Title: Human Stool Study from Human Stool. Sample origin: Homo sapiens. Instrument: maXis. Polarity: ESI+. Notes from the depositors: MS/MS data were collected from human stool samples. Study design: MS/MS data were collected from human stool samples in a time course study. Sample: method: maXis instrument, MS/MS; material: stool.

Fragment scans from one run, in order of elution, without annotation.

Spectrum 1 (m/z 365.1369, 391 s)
dominant, >40%: m/z 365.1400
intermediate, 10-40%: m/z 325.2162, 307.0836, 305.2159, 251.2045, 243.0953, 239.1326, 230.2141, 216.9680, 185.1360, 173.8696, 168.0429, 147.1241, 105.0675
minor, <10%: m/z 363.1820, 338.3476, 329.2037, 328.1911, 327.2309, 323.2227, 323.1606, 303.8873, 288.2548, 281.1080, 249.1794, 245.7309, 223.1426, 211.0306, 185.8914, 184.9819, 177.0106, 166.9830, 158.9648, 154.1277, 109.1011, 106.9525

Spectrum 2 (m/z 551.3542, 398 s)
dominant, >40%: m/z 551.3501
intermediate, 10-40%: m/z 506.9377, 432.0890, 361.1617, 345.2424, 328.2340, 325.2231, 284.9836, 275.2069, 249.1921, 249.1043, 182.8925, 137.1230
minor, <10%: m/z 531.5305, 509.2990, 410.1456, 381.0913, 359.2490, 349.1487, 346.2466, 329.1710, 327.2696, 301.1418, 293.1586, 287.1016, 266.1875, 252.1693, 229.0001, 200.1104, 200.0288, 184.8865, 173.0736, 158.9597, 155.0667, 135.1170, 125.0928

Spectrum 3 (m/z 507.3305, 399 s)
dominant, >40%: m/z 507.3270
intermediate, 10-40%: m/z 327.2265, 160.9659
minor, <10%: m/z 487.3405, 475.7989, 470.7223, 465.2698, 461.3592, 460.1890, 450.1608, 449.2415, 447.2555, 435.2349, 433.3046, 408.9026, 403.7819, 383.1079, 381.1844, 365.1656, 363.2499, 343.2203, 337.1637, 331.2226, 329.2431, 326.8239, 325.1120, 323.2530, 312.9561, 309.2013, 271.1397, 257.2482, 230.1174, 217.8855, 189.0018, 182.9059, 155.0692

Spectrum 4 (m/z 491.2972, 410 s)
dominant, >40%: m/z 491.2979
intermediate, 10-40%: m/z 489.3551, 489.2901, 488.3669, 453.3930, 453.2872, 447.2641, 397.3175, 373.2281, 369.1573, 352.2496, 351.2467, 345.2377, 343.8725, 328.2450, 327.2289, 323.2551, 321.2315, 320.9216, 307.1844, 306.2434, 271.1104, 269.0980, 243.0708, 242.8515, 232.9364, 219.1696, 218.0616, 216.9652, 180.8739, 169.0906, 169.0260, 168.1511, 164.9279, 139.0384, 119.9577

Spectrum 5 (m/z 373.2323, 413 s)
dominant, >40%: m/z 327.2264
intermediate, 10-40%: m/z 330.2444, 321.7906, 314.2229, 229.1533, 221.0360, 218.1230, 214.1225, 174.0843, 141.0518, 99.0615
minor, <10%: m/z 371.2829, 371.2057, 371.1669, 339.2583, 329.2437, 328.2210, 325.2551, 325.2192, 318.8273, 315.0656, 313.2090, 307.1213, 283.1575, 261.1489, 250.1812, 219.2193, 216.9298, 205.0498, 201.1632, 174.0161, 165.1129, 164.0266, 149.0954, 125.0683, 111.0424

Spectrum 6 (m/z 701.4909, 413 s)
dominant, >40%: m/z 373.2312, 327.2263
intermediate, 10-40%: m/z 374.2337, 328.2291
minor, <10%: m/z 698.5816, 686.6337, 563.4702, 556.3254, 516.3521, 375.2350, 373.3098, 373.1832, 373.0702, 372.2460, 371.2524, 371.1627, 366.7699, 359.2411, 351.2553, 338.1941, 327.3095, 308.9459, 306.2581, 305.1598, 292.0600, 291.2284, 282.9769, 281.0609, 269.1498, 257.1108, 226.0675, 181.8374, 158.1211, 157.1428, 140.0761, 124.0810

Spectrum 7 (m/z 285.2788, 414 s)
dominant, >40%: m/z 283.2087, 243.1729, 228.8929, 220.8707, 201.1252, 197.1332, 192.8732, 187.1116, 185.1320, 177.1247, 175.1112, 163.1496, 161.0964, 160.0858, 147.1188, 145.1013, 143.0860, 135.1135, 135.0802, 107.0833, 105.0710
intermediate, 10-40%: m/z 228.1839, 202.8612, 200.1637, 193.1893, 191.1430, 179.0871, 177.1643, 173.0945, 171.1133, 169.1011, 141.8273, 134.1091, 115.9626, 91.0553, 47.9423

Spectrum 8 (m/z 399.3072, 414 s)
dominant, >40%: m/z 399.3068
intermediate, 10-40%: m/z 380.3232, 380.1992, 379.3086, 379.2657, 357.2191, 329.2452, 321.2704, 299.1927, 288.2477, 225.1242, 201.0477, 199.0825, 193.1258, 188.9908, 180.0674, 159.0047, 157.0283, 153.0264, 137.1300, 133.0638, 121.0661, 95.0802, 85.9820
minor, <10%: m/z 393.1679, 232.1313, 231.1648, 200.0737, 183.1963, 178.9914, 175.9937, 170.9878, 145.9089, 124.0855, 118.9843, 111.1137

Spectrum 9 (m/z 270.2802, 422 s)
dominant, >40%: m/z 270.2787
intermediate, 10-40%: m/z 267.2068, 201.1610, 197.0711, 188.1311, 173.1573, 172.1569, 171.1145, 157.0996, 151.1071, 147.1120, 145.0978, 142.8661, 137.1323, 135.0838, 123.0801, 116.1085, 111.0782, 107.0819, 102.0916, 100.0752
minor, <10%: m/z 258.1935, 256.1844, 254.2062, 185.1332, 184.2040, 178.9835, 175.1196, 173.0878, 156.0907, 148.0903, 147.0805, 132.0866, 129.9909, 128.0582, 97.0656

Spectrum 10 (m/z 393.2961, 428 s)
dominant, >40%: m/z 149.0234
intermediate, 10-40%: m/z 393.2940, 368.1991, 349.2378, 331.1832, 328.2160, 313.1675, 310.1282, 235.9127, 229.0804, 204.0294, 199.0297, 197.0906, 196.0734, 191.0128, 189.0048, 187.0262, 185.0067, 184.9831, 177.0061, 174.9906, 173.0108, 170.9933, 158.9680, 156.9761, 155.0172, 151.0272, 145.0099, 143.0010, 128.9821, 126.9822, 126.9606, 121.0285, 116.9712, 98.9621, 84.9438

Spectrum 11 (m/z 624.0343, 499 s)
dominant, >40%: m/z 622.0302
intermediate, 10-40%: m/z 540.0041
minor, <10%: m/z 624.0336, 558.0190, 541.0090, 478.9932, 477.9900, 475.9952, 455.9866, 415.9724, 413.9752, 393.9672, 331.9513, 289.9459, 287.9509, 269.9407, 125.9918

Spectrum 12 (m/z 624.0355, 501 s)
dominant, >40%: m/z 622.0287
intermediate, 10-40%: m/z 540.0042
minor, <10%: m/z 624.0341, 558.0126, 541.0112, 477.9876, 475.9930, 455.9882, 415.9716, 413.9782, 393.9698, 331.9544, 329.9537, 289.9459

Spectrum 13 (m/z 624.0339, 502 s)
dominant, >40%: m/z 622.0287
intermediate, 10-40%: m/z 540.0062
minor, <10%: m/z 624.0329, 558.0131, 541.0094, 477.9904, 475.9980, 455.9850, 413.9779, 393.9717, 351.9641, 289.9453

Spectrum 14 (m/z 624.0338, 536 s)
dominant, >40%: m/z 622.0289
intermediate, 10-40%: m/z 540.0043
minor, <10%: m/z 624.0299, 558.0173, 541.0085, 478.9802, 477.9894, 475.9966, 455.9858, 415.9757, 413.9810, 393.9685, 351.9613, 333.9477

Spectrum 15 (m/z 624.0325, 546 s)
dominant, >40%: m/z 622.0295
intermediate, 10-40%: m/z 540.0059
minor, <10%: m/z 624.0297, 558.0162, 541.0151, 477.9883, 475.9930, 455.9864, 415.9707, 413.9792, 393.9684, 351.9608, 331.9522

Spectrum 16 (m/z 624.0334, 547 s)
dominant, >40%: m/z 622.0292
intermediate, 10-40%: m/z 540.0060
minor, <10%: m/z 624.0308, 558.0201, 477.9893, 475.9907, 455.9879, 415.9756, 413.9794, 393.9705, 331.9505

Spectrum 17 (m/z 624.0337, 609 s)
dominant, >40%: m/z 622.0301
intermediate, 10-40%: m/z 540.0063
minor, <10%: m/z 624.0363, 558.0176, 478.9941, 477.9927, 475.9952, 457.9907, 415.9724, 413.9796, 395.9698, 393.9763, 331.9434, 289.9493

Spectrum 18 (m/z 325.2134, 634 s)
dominant, >40%: m/z 325.2150
intermediate, 10-40%: m/z 286.2912, 285.8979, 285.2798, 193.0960, 151.1149
minor, <10%: m/z 323.1896, 309.2126, 282.3163, 282.2762, 270.2280, 265.2291, 251.9112, 249.1426, 246.8781, 245.1521, 220.8655, 219.2055, 214.1757, 213.1268, 190.8789, 189.0488, 181.0188, 175.9731, 167.1400, 165.1263, 139.1114, 135.9574, 135.1174, 125.0576, 115.9620, 112.1240, 111.1162, 109.0951, 107.0987, 82.9516

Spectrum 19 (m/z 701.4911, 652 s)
dominant, >40%: m/z 373.2330, 327.2272
intermediate, 10-40%: m/z 374.2347, 328.2319
minor, <10%: m/z 698.9772, 583.8851, 554.3640, 526.0552, 525.1028, 505.3348, 496.3466, 467.3078, 447.3024, 406.4028, 389.3311, 376.2353, 375.2418, 373.2933, 371.2518, 371.1658, 369.2416, 352.2562, 351.2446, 343.2191, 332.2149, 329.2360, 329.1274, 325.0837, 315.1898, 231.1591, 213.0220, 207.1533, 188.0195, 101.0560, 94.1253, 90.9777

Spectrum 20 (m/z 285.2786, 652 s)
dominant, >40%: m/z 283.2090, 239.1767, 230.1840, 225.1599, 215.1454, 201.1295, 197.0908, 187.1456, 185.1338, 177.1270, 173.1292, 173.1041, 171.1147, 159.0839, 157.0972, 149.1307, 145.1000, 135.0809, 131.0561, 121.1000, 111.0777, 109.1011, 107.0841, 105.0705
intermediate, 10-40%: m/z 240.1481, 210.8826, 203.1798, 186.1051, 184.1240, 169.1079, 163.1142, 153.1334, 135.1010, 133.0663, 129.0703, 97.0677

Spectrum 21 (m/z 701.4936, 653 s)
dominant, >40%: m/z 373.2343, 327.2256
intermediate, 10-40%: m/z 525.8510, 496.3427, 458.1035, 415.2784, 374.2389, 371.2467, 371.1690, 343.2213, 338.1880, 329.2352, 328.2267, 209.0429
minor, <10%: m/z 690.4373, 658.0315, 612.4097, 525.3433, 474.9889, 468.1774, 467.8076, 447.2916, 438.2903, 397.1977, 380.2484, 374.3038, 372.2495, 372.1642, 311.2836, 305.2380, 283.0911, 245.1641, 232.1090, 231.1380, 217.2641, 91.0194

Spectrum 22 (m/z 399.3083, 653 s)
dominant, >40%: m/z 399.3093
intermediate, 10-40%: m/z 379.3205, 184.8878, 176.9824, 126.9607, 92.0559
minor, <10%: m/z 384.3153, 383.2483, 381.3284, 380.3289, 361.3169, 341.1725, 337.9748, 315.1968, 283.1647, 269.1242, 258.2153, 256.0542, 243.0771, 217.0590, 215.0839, 213.0626, 203.0279, 189.1168, 183.0459, 182.0281, 177.0212, 169.0003, 159.0751, 154.9901, 153.0192, 135.1171, 125.1352, 123.1265, 112.9950, 91.0574

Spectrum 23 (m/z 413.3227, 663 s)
dominant, >40%: m/z 413.3231
intermediate, 10-40%: m/z 411.3681, 411.3040, 411.0684, 402.2500, 388.2337, 367.2771, 361.7969, 352.8769, 329.2516, 328.8685, 327.2222, 308.7963, 295.1896, 275.1082, 261.1655, 254.9708, 253.0194, 244.1661, 240.0557, 196.0319, 195.0618, 192.0913, 189.0161, 185.1307, 185.0063, 170.9933, 163.1498, 157.0260, 154.9951, 149.8418, 123.0758, 117.9891, 112.1324
minor, <10%: m/z 131.0925, 95.0862

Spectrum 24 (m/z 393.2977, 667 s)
dominant, >40%: m/z 149.0222
intermediate, 10-40%: m/z 199.0312, 189.0069, 174.9876, 150.0247, 116.9843
minor, <10%: m/z 393.2942, 391.2045, 349.1828, 331.1791, 308.8280, 279.1089, 215.0462, 203.0656, 199.0004, 197.0575, 191.0303, 185.0173, 181.0497, 181.0256, 177.0056, 170.9986, 167.0197, 166.0213, 162.9926, 158.9959, 153.0210, 148.9582, 146.1086, 136.0941, 131.0107, 128.9506, 126.9810, 122.9789, 120.8456, 114.9708

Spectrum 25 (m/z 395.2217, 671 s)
dominant, >40%: m/z 331.1757, 199.0258, 189.0054, 187.0277, 185.0104, 174.9899, 173.0100, 170.9965, 167.0348, 158.9954
intermediate, 10-40%: m/z 349.1859, 315.1656, 313.1694, 217.0391, 213.0516, 209.0846, 199.0033, 195.0642, 191.0028, 186.9824, 184.9873, 181.0468, 176.9854, 169.0283, 165.0188, 160.9928, 157.0157, 156.9795, 153.0221, 152.9971, 145.0138, 143.0009, 140.9944, 131.0005, 128.9653, 116.9740

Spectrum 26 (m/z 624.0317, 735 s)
dominant, >40%: m/z 622.0302
intermediate, 10-40%: m/z 540.0051
minor, <10%: m/z 624.0334, 558.0212, 541.0045, 477.9911, 475.9944, 457.9903, 455.9915, 415.9734, 413.9798, 393.9691, 353.9590, 351.9615, 331.9577, 289.9400, 274.9357, 125.9913

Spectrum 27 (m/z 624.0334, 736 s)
dominant, >40%: m/z 622.0291
intermediate, 10-40%: m/z 540.0063
minor, <10%: m/z 624.0355, 558.0158, 478.9931, 477.9876, 475.9951, 455.9921, 415.9690, 393.9707, 373.9627, 333.9518, 331.9551, 287.9467

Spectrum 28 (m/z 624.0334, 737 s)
dominant, >40%: m/z 622.0286
intermediate, 10-40%: m/z 540.0054
minor, <10%: m/z 624.0359, 558.0142, 541.0051, 478.9915, 477.9865, 475.9958, 455.9870, 415.9756, 393.9753, 373.9602, 331.9555, 291.9363

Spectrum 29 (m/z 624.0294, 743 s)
dominant, >40%: m/z 622.0315
intermediate, 10-40%: m/z 540.0074
minor, <10%: m/z 558.0145, 477.9897, 475.9955, 455.9871, 415.9731, 413.9800, 393.9756, 351.9657, 331.9554

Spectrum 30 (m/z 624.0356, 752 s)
dominant, >40%: m/z 622.0286
intermediate, 10-40%: m/z 540.0034
minor, <10%: m/z 624.0396, 558.0186, 541.0068, 477.9878, 475.9941, 455.9856, 415.9727, 393.9712, 351.9645, 331.9525

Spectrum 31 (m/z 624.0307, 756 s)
dominant, >40%: m/z 622.0287
intermediate, 10-40%: m/z 540.0072
minor, <10%: m/z 624.0341, 559.0223, 558.0135, 477.9955, 475.9916, 455.9877, 415.9675, 395.9614, 393.9716, 331.9518, 287.9466

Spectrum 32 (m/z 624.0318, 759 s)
dominant, >40%: m/z 622.0308
intermediate, 10-40%: m/z 540.0055
minor, <10%: m/z 624.0327, 559.0157, 558.0137, 541.0106, 477.9897, 475.9927, 457.9827, 455.9885, 415.9745, 413.9755, 393.9721, 351.9611, 331.9510

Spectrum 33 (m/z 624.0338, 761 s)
dominant, >40%: m/z 622.0295
intermediate, 10-40%: m/z 540.0060
minor, <10%: m/z 624.0311, 558.0107, 541.0078, 477.9924, 475.9966, 455.9876, 416.9622, 415.9756, 413.9800, 393.9709, 331.9573

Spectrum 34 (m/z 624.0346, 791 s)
dominant, >40%: m/z 622.0296
intermediate, 10-40%: m/z 540.0074
minor, <10%: m/z 624.0325, 558.0127, 541.0074, 477.9881, 475.9945, 455.9871, 415.9717, 413.9798, 393.9699, 351.9579

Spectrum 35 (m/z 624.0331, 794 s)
dominant, >40%: m/z 622.0291
intermediate, 10-40%: m/z 540.0048
minor, <10%: m/z 624.0323, 622.1185, 558.0148, 541.0034, 477.9894, 475.9930, 455.9923, 415.9731, 393.9679, 353.9559, 331.9501

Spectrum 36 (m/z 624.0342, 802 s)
dominant, >40%: m/z 622.0298
intermediate, 10-40%: m/z 540.0068
minor, <10%: m/z 624.0357, 558.0166, 541.0137, 477.9897, 475.9930, 455.9879, 415.9715, 413.9765, 393.9700, 353.9592, 351.9569, 331.9570, 289.9434, 274.9337, 269.9372

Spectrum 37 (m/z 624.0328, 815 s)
dominant, >40%: m/z 622.0288
intermediate, 10-40%: m/z 540.0077
minor, <10%: m/z 624.0403, 558.0186, 541.0037, 477.9921, 475.9925, 455.9875, 394.9691, 393.9705, 353.9596, 351.9576, 331.9543

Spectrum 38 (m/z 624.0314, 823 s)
dominant, >40%: m/z 622.0289
intermediate, 10-40%: m/z 540.0059
minor, <10%: m/z 624.0298, 558.0160, 541.0044, 477.9942, 475.9929, 455.9901, 415.9759, 393.9709, 353.9514, 331.9566, 125.9937

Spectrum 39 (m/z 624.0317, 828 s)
dominant, >40%: m/z 622.0291
intermediate, 10-40%: m/z 540.0064
minor, <10%: m/z 624.0349, 558.0170, 541.0118, 477.9915, 475.9934, 455.9841, 413.9744, 393.9712, 331.9520, 290.9268, 125.9934

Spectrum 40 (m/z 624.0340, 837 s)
dominant, >40%: m/z 622.0289
intermediate, 10-40%: m/z 540.0055
minor, <10%: m/z 624.0305, 622.1630, 558.0165, 541.0034, 477.9911, 475.9952, 455.9791, 415.9713, 393.9741, 351.9576, 331.9535
